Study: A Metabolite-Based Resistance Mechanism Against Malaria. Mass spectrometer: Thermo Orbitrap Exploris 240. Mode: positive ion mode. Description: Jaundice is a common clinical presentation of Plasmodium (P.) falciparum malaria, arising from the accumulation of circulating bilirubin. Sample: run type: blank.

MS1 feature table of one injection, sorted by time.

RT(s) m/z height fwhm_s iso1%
85 425.366 2.3e4 29 -
85 466.409 2.2e4 21 -
85 400.305 2.1e4 58 -
85 199.119 2.0e4 42 -
85 184.180 1.9e4 34 -
85 664.456 1.8e4 108 -
85 500.378 1.7e4 18 -
85 304.175 1.7e4 26 -
85 332.342 1.6e4 22 -
85 377.325 1.5e4 218 -
85 340.232 1.4e4 17 -
85 546.373 1.4e4 29 -
85 252.188 1.2e4 31 -
85 502.849 1.1e4 20 -
86 328.213 1.2e5 5 -
86 277.104 9.2e4 4 -
86 261.130 8.5e4 4 -
86 332.296 5.5e4 3 -
86 300.182 4.4e4 4 -
86 141.958 3.9e4 11 -
86 335.119 3.8e4 4 -
86 310.202 3.8e4 5 -
86 327.216 3.4e4 4 -
86 710.517 3.0e4 26 -
86 658.507 2.3e4 29 -
86 295.211 2.0e4 45 -
86 480.425 1.9e4 21 -
86 408.258 1.8e4 28 -
86 312.201 1.8e4 12 -
86 328.196 1.8e4 29 -
86 571.460 1.8e4 62 -
86 426.269 1.7e4 29 -
86 288.084 1.6e4 13 -
86 615.486 1.5e4 21 -
86 374.217 1.4e4 6 -
86 412.290 1.3e4 21 -
86 688.519 1.3e4 7 -
86 372.347 1.3e4 11 -
86 298.222 1.3e4 13 -
86 402.248 1.2e4 21 -
86 144.076 1.2e4 17 -
86 229.190 1.2e4 7 -
86 236.113 1.1e4 13 -
86 418.279 1.1e4 8 -
86 227.127 1.1e4 27 -
86 384.310 1.1e4 23 -
86 484.383 1.0e4 6 -
87 182.190 7.9e4 8 -
87 352.232 4.6e4 28 -
87 318.190 2.2e4 25 -
87 374.253 2.0e4 27 -
87 421.290 2.0e4 23 -
87 253.164 1.5e4 58 -
87 268.211 1.5e4 18 -
87 423.274 1.3e4 10 -
88 133.086 6.9e4 6 -
88 283.190 6.5e4 5 -
88 89.059 5.7e4 6 -
88 233.078 5.7e4 5 -
88 177.112 5.0e4 6 -
88 338.253 3.3e4 232 -
88 326.253 3.1e4 367 -
88 584.472 2.7e4 214 -
88 178.159 2.2e4 21 -
88 261.111 1.7e4 4 -
88 385.298 1.5e4 20 -
88 112.050 1.3e4 6 -
88 230.175 1.0e4 5 -
89 452.394 8.0e4 95 -
89 170.096 3.4e4 203 -
89 204.087 3.1e4 150 -
89 209.138 3.1e4 16 -
89 442.337 3.1e4 252 -
89 190.957 2.2e4 9 -
89 497.423 1.9e4 26 -
89 366.248 1.8e4 23 -
89 376.232 1.6e4 31 -
89 168.076 1.6e4 14 -
89 273.253 1.4e4 51 -
89 267.180 1.3e4 21 -
89 356.264 1.3e4 39 -
89 378.248 1.1e4 6 -
89 346.258 1.1e4 19 -
89 121.087 9.4e3 8 -
90 129.066 1.3e5 5 -
90 112.087 1.2e5 4 -
90 153.113 8.8e4 4 -
90 70.065 7.7e4 16 -
90 156.076 7.2e4 4 -
90 87.055 6.5e4 4 -
90 556.441 4.7e4 261 -
90 68.049 4.1e4 5 -
90 86.084 3.9e4 12 -
90 268.175 3.4e4 6 -
90 100.063 2.8e4 5 -
90 72.068 2.3e4 5 -
90 238.143 2.2e4 6 -
90 166.097 1.9e4 8 -
90 136.087 1.9e4 5 -
90 102.074 1.4e4 4 -
